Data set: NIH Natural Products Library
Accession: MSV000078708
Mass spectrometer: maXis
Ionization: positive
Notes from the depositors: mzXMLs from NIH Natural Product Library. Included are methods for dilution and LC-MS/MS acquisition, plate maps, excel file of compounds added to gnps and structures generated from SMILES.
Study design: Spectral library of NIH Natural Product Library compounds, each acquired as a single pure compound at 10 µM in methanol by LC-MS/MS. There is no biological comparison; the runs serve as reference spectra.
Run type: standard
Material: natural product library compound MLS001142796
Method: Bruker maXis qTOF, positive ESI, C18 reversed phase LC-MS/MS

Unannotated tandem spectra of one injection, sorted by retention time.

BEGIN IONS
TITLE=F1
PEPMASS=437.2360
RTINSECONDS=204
129.9723 15
180.9648 15
205.8862 10
216.9985 12
232.8367 11
242.9386 7
255.1017 10
283.2759 17
306.3556 10
307.1399 5
337.1855 16
361.2078 11
363.8908 12
368.8585 6
378.3487 4
380.2053 8
434.4422 8
437.2377 100
END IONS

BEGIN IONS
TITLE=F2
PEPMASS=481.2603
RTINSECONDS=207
109.1086 22
126.0252 12
134.9983 15
166.8549 2
259.1868 17
274.9766 9
320.7120 10
322.8970 16
326.0340 15
350.8172 14
369.7191 6
390.2090 17
393.8620 14
417.4906 13
447.1237 20
464.0517 8
465.2658 17
481.2607 100
END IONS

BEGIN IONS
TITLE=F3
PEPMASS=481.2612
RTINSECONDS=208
189.0396 39
189.0807 15
194.9549 38
214.1494 29
223.9639 41
233.8705 43
249.0160 22
281.1862 34
307.1504 29
308.9949 35
309.1244 30
309.8036 21
317.1967 22
321.8643 34
326.0304 52
376.2650 35
377.8612 41
383.1294 28
443.6669 21
471.9352 31
481.2652 100
END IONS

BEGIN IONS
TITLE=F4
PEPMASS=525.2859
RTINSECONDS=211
124.9661 63
154.0972 79
195.9147 59
214.9130 75
216.9867 64
224.9328 66
267.1484 70
312.8234 71
312.8903 91
338.1692 18
339.3744 52
358.2595 59
380.3682 25
383.1642 34
391.8421 61
412.6571 32
412.9118 100
428.8598 50
439.0005 46
494.9822 64
502.4179 57
509.2621 45
520.6342 27
END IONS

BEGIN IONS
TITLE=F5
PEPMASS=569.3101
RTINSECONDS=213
103.8676 16
179.0715 7
198.8871 14
244.8874 15
266.0143 22
302.1306 14
337.0100 4
366.8504 23
368.9959 12
407.1608 5
442.1796 15
452.8483 23
454.0265 12
459.1554 13
473.0467 10
475.1007 17
484.1888 13
490.6656 10
497.1809 18
516.8582 12
569.3154 100
END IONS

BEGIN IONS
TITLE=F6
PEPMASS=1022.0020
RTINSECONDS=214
103.0811 5
185.1143 25
267.1324 48
410.9651 44
438.0215 37
507.8443 13
572.9628 37
588.7726 12
589.1348 10
676.9078 33
691.7139 36
710.7400 39
716.7111 26
721.7123 34
726.8167 33
744.1696 40
796.3719 35
821.1964 29
826.6178 24
855.5983 19
862.6745 17
878.7599 56
898.6893 26
929.8791 24
943.9496 34
943.9961 100
944.9667 12
945.0157 20
END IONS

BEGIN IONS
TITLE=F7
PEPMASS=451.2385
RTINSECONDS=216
113.1010 38
121.0331 57
121.0646 100
122.0710 32
122.1414 21
131.9519 22
183.1027 37
183.1755 17
194.9831 44
210.1350 42
228.9421 37
280.9399 39
286.1647 29
299.0191 56
320.1934 33
328.9124 43
377.8620 27
410.9579 43
413.2689 72
449.2441 39
END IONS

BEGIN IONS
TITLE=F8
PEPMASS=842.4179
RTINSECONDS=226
135.0005 47
203.0063 5
218.9408 42
293.2371 41
376.1633 70
376.1954 37
377.1611 37
413.2517 29
415.8858 20
416.8604 19
421.0681 26
447.9952 38
457.2767 49
461.0382 29
488.2396 25
489.2511 100
490.2421 32
500.7733 26
508.2074 74
549.7493 20
591.0393 47
601.7028 31
610.8521 24
636.7940 24
681.7109 28
705.6603 50
805.1178 21
END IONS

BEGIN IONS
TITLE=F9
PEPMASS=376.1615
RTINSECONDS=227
114.1446 20
171.0276 14
197.9482 14
204.0770 14
212.0779 20
212.8670 14
213.1023 9
214.1029 39
214.8695 7
216.7525 4
224.9182 20
229.1044 23
231.0757 18
249.1135 21
288.1575 13
297.7603 7
301.2771 7
305.8718 20
326.9908 23
328.8722 27
333.3048 15
376.1648 100
END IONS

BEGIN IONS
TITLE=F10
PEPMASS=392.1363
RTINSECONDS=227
119.0985 65
143.9980 56
144.8136 92
149.0206 83
163.0591 85
180.0024 85
189.0343 85
197.9762 56
203.1171 100
213.1081 90
237.8165 42
242.9884 85
283.1522 69
284.9972 71
307.1157 69
335.1678 60
END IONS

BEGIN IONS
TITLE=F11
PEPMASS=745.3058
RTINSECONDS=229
158.9601 19
209.9098 19
247.1260 19
264.9317 16
322.9189 17
348.8261 21
353.9634 16
362.9617 16
376.1687 45
379.8411 21
383.0557 12
392.1308 100
393.1363 18
395.1484 23
398.9067 9
447.9178 3
461.8211 16
507.8043 20
516.1489 13
528.8414 20
532.9089 5
536.9735 7
549.1062 16
634.8527 12
690.0305 28
694.6179 8
697.3798 28
END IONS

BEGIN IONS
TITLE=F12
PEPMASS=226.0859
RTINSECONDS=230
103.9469 98
107.0500 75
132.0798 47
133.0491 92
144.0793 59
145.0916 51
146.0618 71
148.0709 71
153.9517 78
164.9274 96
166.9528 69
179.0584 82
183.0971 75
184.0058 69
184.9601 100
196.9387 51
201.0715 65
205.0420 63
206.9931 80
END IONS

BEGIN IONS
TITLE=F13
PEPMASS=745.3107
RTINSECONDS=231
233.0768 39
239.8958 24
272.0735 29
291.0670 26
291.8553 21
315.0524 25
366.1992 26
371.9345 26
376.1714 52
377.0763 27
377.1703 27
392.1381 49
393.1411 100
393.3835 14
393.8346 14
394.1111 38
394.1489 61
397.2307 34
398.1158 13
415.8901 19
420.8484 30
455.1176 16
457.9199 22
482.9857 17
487.8222 16
640.3804 22
681.9868 33
689.0267 21
END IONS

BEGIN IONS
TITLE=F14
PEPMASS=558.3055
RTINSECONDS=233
107.9703 23
125.0196 24
175.0885 23
213.1081 21
223.0655 23
234.0228 18
292.8626 28
301.0284 15
304.8945 18
307.7788 23
344.8636 25
345.1594 29
346.8809 25
347.7637 12
347.8491 37
373.1601 23
376.1652 100
376.2537 28
376.7055 12
377.1666 41
377.8730 5
378.1865 23
379.0578 6
383.8039 10
388.9130 30
404.6512 15
415.1357 20
420.1874 30
END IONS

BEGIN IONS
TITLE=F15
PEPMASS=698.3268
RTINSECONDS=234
95.8872 11
128.1298 9
213.1062 14
242.2383 17
278.2174 8
281.1999 14
303.3154 8
312.0042 8
344.2874 16
345.1618 53
346.1629 38
373.8217 8
373.9487 12
376.1633 100
377.1711 30
378.1750 9
385.0332 12
413.2846 8
430.1474 10
442.8544 9
456.9582 9
471.7713 10
480.8451 8
497.2173 8
502.8025 11
519.7635 8
552.8155 8
560.7851 10
END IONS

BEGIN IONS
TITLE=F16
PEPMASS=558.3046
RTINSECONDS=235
111.0822 19
125.9583 24
128.9941 17
132.9688 17
226.9586 14
237.1112 23
248.8587 10
288.3300 10
288.9217 11
343.0292 14
345.1483 13
376.1638 100
377.1678 33
424.1009 17
430.1020 17
453.1498 19
496.9776 33
548.9756 20
END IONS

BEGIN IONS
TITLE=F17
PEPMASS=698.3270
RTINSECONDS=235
105.9899 5
128.1162 4
140.0889 4
158.9628 4
177.0267 4
206.0148 4
213.0958 5
235.1048 5
244.9623 5
262.9784 5
276.7286 6
283.7552 4
313.8523 4
337.8987 3
345.1562 50
346.1591 6
347.1217 5
368.7630 3
375.0847 5
375.8482 3
376.1644 100
377.1638 19
378.1654 13
392.8319 4
440.4657 5
486.5613 5
513.8856 6
635.8454 5
END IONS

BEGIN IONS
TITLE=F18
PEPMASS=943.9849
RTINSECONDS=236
236.8689 22
247.0445 21
276.1562 4
307.1225 34
345.1544 31
376.1615 100
377.1497 37
379.2552 14
392.9502 36
404.1667 20
453.8615 22
468.9092 19
502.9493 22
515.9134 18
521.0298 19
538.7271 22
551.2672 24
590.1835 20
604.7631 23
686.7350 18
705.1901 10
709.0641 10
779.7115 12
918.1242 14
END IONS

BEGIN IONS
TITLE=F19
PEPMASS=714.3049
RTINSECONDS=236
110.1360 20
159.0255 15
162.0643 17
213.1109 15
248.9410 20
345.1629 17
355.2074 14
359.0362 20
361.1285 13
363.1700 14
373.1598 19
376.1601 100
377.1848 17
378.1553 17
382.6543 12
384.8688 15
390.9289 11
391.6572 14
392.1374 42
393.7563 19
394.1343 31
411.1346 17
439.1343 12
491.9144 11
497.0260 12
583.0588 13
586.9774 16
627.0533 12
END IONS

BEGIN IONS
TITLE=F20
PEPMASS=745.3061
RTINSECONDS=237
197.2488 8
218.2171 12
229.9336 12
252.1036 10
255.0479 9
280.9128 8
283.1389 11
301.8612 9
345.1559 9
346.1436 10
346.1844 11
350.1021 10
376.1658 47
377.1558 11
392.1388 100
393.1442 29
394.1297 18
395.1471 8
395.1985 13
416.1947 9
416.4831 8
425.1220 9
440.1695 9
470.0442 9
515.1635 8
551.8658 8
567.9718 10
572.7059 10
END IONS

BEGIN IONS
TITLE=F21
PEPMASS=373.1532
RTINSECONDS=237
124.0379 59
132.0386 59
135.0816 57
140.9880 49
148.0747 37
151.0515 70
162.0872 49
173.8555 64
174.0944 78
189.1082 43
191.1133 100
202.1114 64
206.0604 52
213.0968 36
216.7935 49
217.0989 76
227.1954 51
228.1023 49
236.9365 38
245.0528 48
247.0728 46
305.1065 54
313.2041 46
333.8974 42
353.1213 55
354.1843 45
355.1926 38
368.9811 39
END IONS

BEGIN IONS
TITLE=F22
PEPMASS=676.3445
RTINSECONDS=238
158.0583 18
161.0297 18
189.1030 20
191.1213 20
196.9638 19
217.0936 51
232.9554 15
235.1104 34
274.1392 21
286.8954 22
301.9650 22
323.1719 48
324.1796 59
335.1897 17
345.1409 17
345.1741 17
354.1802 100
355.1867 48
356.1873 16
376.1495 29
377.1754 17
392.1300 17
428.1558 18
428.9922 21
473.0993 22
560.7708 14
657.6039 15
666.0674 15
END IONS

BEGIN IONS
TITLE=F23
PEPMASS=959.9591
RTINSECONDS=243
337.8044 40
345.1616 100
346.1572 26
395.1636 21
434.8085 21
462.7933 20
482.1385 21
558.8600 40
602.8963 31
626.0684 27
627.1644 40
638.7158 30
669.7772 20
677.7692 24
713.7639 21
722.4305 27
786.9883 29
790.3642 16
816.8922 24
829.1221 12
831.6398 10
843.2856 11
843.3261 18
868.4323 4
957.9570 19
END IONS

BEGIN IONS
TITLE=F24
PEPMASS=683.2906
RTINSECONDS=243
95.0609 30
103.9815 25
126.8424 25
131.0687 28
132.9828 36
173.0668 38
322.1151 23
323.1769 22
345.1594 27
349.2393 19
361.1337 100
361.2050 24
362.1447 52
363.1279 25
410.8208 16
410.8531 25
424.1280 31
427.0084 26
429.8591 23
432.8684 38
481.2605 28
529.7946 20
532.0784 23
563.8065 29
596.8324 18
625.5854 34
641.5558 20
679.7966 25
END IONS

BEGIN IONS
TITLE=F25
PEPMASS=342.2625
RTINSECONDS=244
123.1200 36
146.0548 10
161.0780 29
174.0737 34
175.1704 18
178.0295 23
181.0644 32
186.0284 20
190.0681 84
191.1338 35
199.0773 100
204.0376 19
217.0958 27
227.0519 31
229.0596 22
248.0910 30
259.2900 27
263.0984 24
271.0705 22
275.1177 27
279.0650 13
281.7312 19
285.0885 22
319.3741 8
333.1379 27
END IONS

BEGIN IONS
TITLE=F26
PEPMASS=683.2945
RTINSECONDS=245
104.9824 13
134.9108 10
137.8580 10
180.9466 16
186.0284 17
199.0759 20
241.1866 16
268.9023 15
307.1581 11
345.1552 33
360.0862 16
361.1338 100
362.1378 33
363.1447 25
381.1500 16
395.1755 14
412.1289 17
423.2330 14
424.1220 32
425.1104 11
479.7554 11
494.8244 10
519.2289 20
532.0279 13
549.0651 19
554.8163 11
659.2341 13
680.4246 11
END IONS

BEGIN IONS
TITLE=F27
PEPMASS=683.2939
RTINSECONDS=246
190.0729 28
204.1283 22
253.1349 13
264.9901 16
288.9286 13
320.0249 19
342.1526 26
346.1664 19
361.1301 100
362.1414 34
362.8556 15
363.1289 13
363.1532 18
364.7309 14
365.1960 19
407.1375 14
459.7578 15
470.0956 15
474.0957 13
492.8600 13
515.7783 17
519.5912 17
531.9033 14
541.3223 13
581.1196 15
641.9836 16
645.4021 16
652.8154 15
END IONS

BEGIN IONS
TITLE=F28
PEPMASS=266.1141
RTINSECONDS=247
98.0115 28
98.0623 100
99.0725 27
100.0774 34
142.0511 29
151.0467 21
156.0953 20
175.0411 27
181.2329 21
183.9924 23
209.0111 20
210.0829 21
214.9980 25
216.0762 26
217.0252 20
217.0815 37
218.0857 20
223.9016 20
231.0903 27
232.0986 21
244.0960 23
245.0684 33
246.0776 29
247.0870 21
248.0949 20
259.0718 20
END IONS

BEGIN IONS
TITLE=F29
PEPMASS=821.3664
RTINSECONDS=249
156.9543 7
182.9517 7
189.9439 11
226.0450 9
255.2005 12
291.1078 8
305.0812 10
307.0426 8
315.1727 9
350.9369 7
366.9272 8
368.8818 7
395.1677 20
397.1556 8
410.7758 7
411.1245 8
412.3788 10
416.0974 8
448.8555 8
449.2030 100
449.4249 9
450.2113 40
451.2064 9
453.1357 7
465.0817 7
604.1274 8
771.4369 7
798.4519 9
END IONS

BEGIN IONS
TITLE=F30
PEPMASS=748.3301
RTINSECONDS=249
107.9641 23
127.0911 31
138.0518 17
256.1298 19
328.1659 23
331.0632 26
359.0063 29
361.2044 21
373.1765 36
374.1856 57
375.1890 20
375.2632 21
376.1635 100
376.3464 21
377.0997 20
377.1723 21
377.2118 18
385.2636 21
395.1642 26
395.2500 18
400.2434 26
461.4576 22
500.8942 19
538.5751 23
542.0864 19
546.0557 20
605.4539 23
628.0510 17
END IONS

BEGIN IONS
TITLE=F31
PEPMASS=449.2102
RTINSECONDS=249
99.0705 79
120.0780 46
135.1164 29
168.0372 58
176.0854 41
189.0891 49
195.0913 34
349.0826 40
354.1132 57
411.3690 47
423.4085 6
447.1747 31
449.2162 100
END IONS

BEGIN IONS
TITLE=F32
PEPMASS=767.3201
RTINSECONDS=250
208.8812 6
222.1475 8
241.0467 6
249.8016 5
285.2522 6
328.3702 6
345.1588 4
375.8980 4
393.1313 6
394.2528 5
394.3991 5
395.1565 100
396.1645 13
396.2352 7
397.1826 7
397.8889 8
398.1550 5
400.2626 4
416.1778 8
449.2054 8
449.2638 7
450.9486 6
549.4410 6
630.2713 4
640.0825 7
701.7371 5
708.7137 6
746.7335 4
END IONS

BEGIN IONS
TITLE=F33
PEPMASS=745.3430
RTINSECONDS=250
104.9066 41
148.8432 36
152.0705 38
156.9490 29
213.0933 30
274.1223 38
287.1074 53
287.9612 38
288.9212 43
306.8537 36
328.1721 32
373.1713 72
374.1982 31
375.2847 33
376.1741 54
377.1686 61
378.8364 29
380.8845 32
395.1499 100
396.1599 29
402.8470 47
479.8976 29
503.0559 36
568.7775 26
607.9627 33
620.0848 31
624.7572 41
722.3692 38
END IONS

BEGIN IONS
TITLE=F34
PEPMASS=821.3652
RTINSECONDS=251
156.8594 14
212.0749 23
239.0210 23
299.1044 17
329.0452 14
329.1029 20
330.7189 22
345.2959 20
376.1761 22
395.1665 16
398.1155 14
425.8811 15
427.1594 15
430.9149 20
448.7875 21
449.2050 100
449.2683 15
450.2129 65
451.2207 22
483.9394 15
512.8077 18
563.4033 15
586.9096 15
605.6687 20
629.0681 22
639.7255 17
652.7941 15
690.0035 13
END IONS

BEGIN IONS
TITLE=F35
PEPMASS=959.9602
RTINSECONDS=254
107.9673 100
148.0408 46
343.3647 50
351.1718 55
361.0228 34
362.9161 52
375.2121 62
443.8014 50
446.7833 44
453.9254 44
467.8585 39
510.8495 49
513.2184 53
537.4024 52
549.2973 41
560.2902 52
569.1630 41
571.7632 38
594.8783 49
618.7682 38
676.7114 34
782.3986 39
846.1359 41
849.5724 35
860.6418 36
870.4377 40
880.1769 40
957.9574 35
END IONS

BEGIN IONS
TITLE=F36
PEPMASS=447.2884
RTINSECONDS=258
105.0759 22
141.8635 10
180.1945 19
238.0925 10
260.8459 22
268.9177 21
279.1638 11
299.9722 26
301.8677 8
362.6616 19
382.7590 16
388.7829 24
423.1088 12
424.2026 20
439.4926 22
447.2900 100
END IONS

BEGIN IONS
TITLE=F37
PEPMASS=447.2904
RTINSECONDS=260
141.1060 12
161.9755 11
218.9308 16
226.1075 18
229.0860 9
236.1556 12
240.0251 21
246.0443 12
253.8951 9
341.2433 8
343.9509 10
398.0638 13
403.1588 8
447.2938 100
END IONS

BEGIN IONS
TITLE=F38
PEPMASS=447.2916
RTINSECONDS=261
140.9548 10
152.9211 7
158.9653 7
184.9004 8
193.0587 15
213.1429 13
251.0806 8
266.1606 7
276.1231 6
297.9525 2
329.7786 7
336.6778 12
394.1268 7
411.0579 13
428.8405 5
444.3841 5
445.2740 6
447.2939 100
END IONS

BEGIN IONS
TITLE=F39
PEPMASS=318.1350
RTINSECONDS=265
109.9481 38
121.0701 44
144.9621 26
148.1182 24
149.0620 16
177.0558 23
198.9687 27
199.1316 28
204.0683 26
205.0496 100
205.0846 22
206.0520 27
210.8767 29
214.0446 10
217.0631 35
225.0256 32
231.0908 32
238.0098 29
262.0659 37
262.3140 9
288.2436 4
291.8212 6
318.1397 40
END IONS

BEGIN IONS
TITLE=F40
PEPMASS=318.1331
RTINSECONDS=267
101.9476 19
110.0691 17
125.9760 16
131.0455 19
135.0490 23
149.0638 33
159.0406 18
160.1569 14
161.9984 15
166.9089 22
174.9066 17
176.0459 23
177.0604 38
187.0309 15
189.0177 26
189.0423 20
205.0473 100
205.0846 18
206.0482 34
207.0617 16
217.0484 16
225.9011 23
232.0357 16
236.8995 20
260.9297 22
262.0747 32
263.0806 14
282.1382 16
END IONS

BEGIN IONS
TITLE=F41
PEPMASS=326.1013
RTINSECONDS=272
105.0720 27
107.0747 33
109.1046 30
137.0224 9
172.0913 30
180.1333 39
181.0641 25
191.0427 25
194.0446 33
214.0972 42
226.0598 30
227.0725 43
228.0603 32
235.0836 33
268.0670 27
269.0826 100
269.2577 10
270.0748 24
281.0830 22
324.1790 21
324.2041 36
326.0990 28
END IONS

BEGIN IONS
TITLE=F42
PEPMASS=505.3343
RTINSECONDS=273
107.9662 11
131.0001 7
195.9901 12
212.1678 6
215.1293 9
218.9615 12
230.1086 7
241.0285 8
250.9325 10
268.1842 9
269.9602 9
273.1942 12
290.8395 8
309.1420 12
318.8011 11
323.1190 10
329.1754 7
329.7679 7
348.1237 11
357.2172 7
367.1254 7
387.3014 9
430.2339 8
432.7971 8
445.7153 8
463.2078 7
486.5659 10
505.3329 100
END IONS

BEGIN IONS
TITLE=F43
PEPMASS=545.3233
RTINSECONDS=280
104.0502 25
112.0785 34
113.0795 26
121.0673 81
163.1047 26
208.1514 28
210.7928 21
211.1378 84
214.9977 33
220.8680 23
234.1596 21
237.1691 24
238.1848 31
239.1441 28
305.8193 25
309.2012 21
314.9179 23
342.9109 23
348.2275 67
351.0782 25
363.8187 23
375.1886 25
394.9489 32
433.9942 27
445.2776 100
487.3297 26
523.2352 22
545.3204 24
END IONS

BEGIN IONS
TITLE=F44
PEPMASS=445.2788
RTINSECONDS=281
105.0515 30
106.0690 64
107.0606 100
133.0468 30
146.0847 34
151.1490 32
163.0819 28
164.0952 69
165.0704 30
165.1011 48
178.0849 33
197.0894 30
197.1341 27
225.0942 28
227.0813 28
227.1083 33
237.0950 29
238.1019 29
253.1252 28
254.1268 28
268.0961 32
269.1236 38
309.1136 60
334.9636 30
345.1813 29
349.2348 30
357.0816 36
386.1076 28
END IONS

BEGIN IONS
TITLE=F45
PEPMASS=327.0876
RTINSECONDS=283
99.0803 17
120.0256 21
141.0695 19
153.0748 21
154.0723 20
165.9359 17
169.0681 49
182.0697 19
183.0755 20
194.0673 30
195.0288 19
196.0835 20
197.0608 26
198.0686 22
224.0504 18
224.0742 18
225.8265 23
226.0688 19
239.0704 21
240.0803 100
240.9451 22
241.0828 33
268.0787 33
269.0797 41
272.1064 20
284.0653 17
312.0609 18
327.0897 61
END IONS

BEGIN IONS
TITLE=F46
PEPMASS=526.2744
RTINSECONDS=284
135.0447 5
164.9172 8
172.1566 5
222.0857 8
224.2860 8
226.1049 6
240.9391 8
248.1314 6
250.1799 100
251.1788 12
252.1732 5
253.0115 5
263.7991 5
267.0904 7
282.2021 4
297.2971 5
298.9844 6
299.0912 82
300.0933 7
301.1150 6
306.7881 5
337.0252 5
361.0533 4
403.1675 5
437.1268 6
445.0310 4
507.1678 5
524.2745 5
END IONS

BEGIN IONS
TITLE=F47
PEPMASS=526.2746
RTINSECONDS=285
108.9529 6
135.0470 6
151.0124 9
167.9727 6
170.9522 7
174.1627 7
202.0775 6
203.8014 5
205.1390 5
219.0000 6
228.0964 7
231.0244 7
243.0909 7
247.0603 7
250.1793 100
251.1853 24
252.1873 6
298.9602 6
299.0909 58
299.8177 5
300.0939 20
325.0791 6
343.2578 6
365.0312 6
378.0627 6
385.0879 5
459.1945 7
524.2972 6
END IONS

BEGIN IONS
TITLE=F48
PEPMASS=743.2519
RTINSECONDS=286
129.0439 19
135.0470 16
189.0768 13
209.1233 14
241.9255 13
283.0418 11
299.0861 100
299.2803 15
300.0783 13
300.1038 30
335.0550 11
338.1844 12
341.0857 12
347.1368 15
352.1012 16
369.0654 14
378.0473 19
382.1992 11
386.9844 17
401.3232 15
448.9989 12
451.0509 11
468.1669 15
482.1640 13
488.1611 14
493.2090 11
507.1407 12
640.3456 18
END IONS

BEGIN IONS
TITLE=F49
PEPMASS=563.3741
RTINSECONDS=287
135.0401 3
161.0638 4
165.9668 3
171.0954 3
199.0307 3
215.0448 3
250.1672 3
258.0638 3
268.8400 3
273.1747 3
289.1384 5
291.1080 4
307.0671 3
319.0643 4
330.0320 3
338.7997 3
363.0263 3
388.9093 3
425.1908 3
434.0447 4
436.9770 4
446.0812 3
482.5401 3
487.3242 3
518.3761 3
524.5662 3
560.1707 3
563.3777 100
END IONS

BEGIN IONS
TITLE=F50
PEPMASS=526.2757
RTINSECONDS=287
120.0497 8
123.1132 15
140.1464 6
143.9647 4
183.0703 4
185.1091 5
193.0839 6
199.1571 5
210.1060 6
233.1196 5
238.1851 6
244.9034 6
245.1963 6
249.8650 4
250.1262 7
250.1799 100
251.1832 20
252.1809 5
254.2032 5
259.8734 6
294.0527 6
299.0906 39
300.0974 11
301.0908 4
314.1631 7
342.2696 9
482.3779 11
483.3828 5
END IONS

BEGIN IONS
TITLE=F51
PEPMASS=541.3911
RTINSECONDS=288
113.0818 36
117.0850 29
132.9918 39
135.0054 28
227.9281 26
262.8915 30
264.1613 32
264.1963 39
264.9317 28
265.1034 100
266.1089 32
266.1577 32
268.0899 39
269.1141 32
269.1967 31
288.0327 39
296.7413 28
299.0851 37
300.0832 38
326.0955 36
333.0688 33
339.9472 28
349.6779 51
351.0265 28
414.9898 43
428.8481 39
442.5153 29
510.1392 37
END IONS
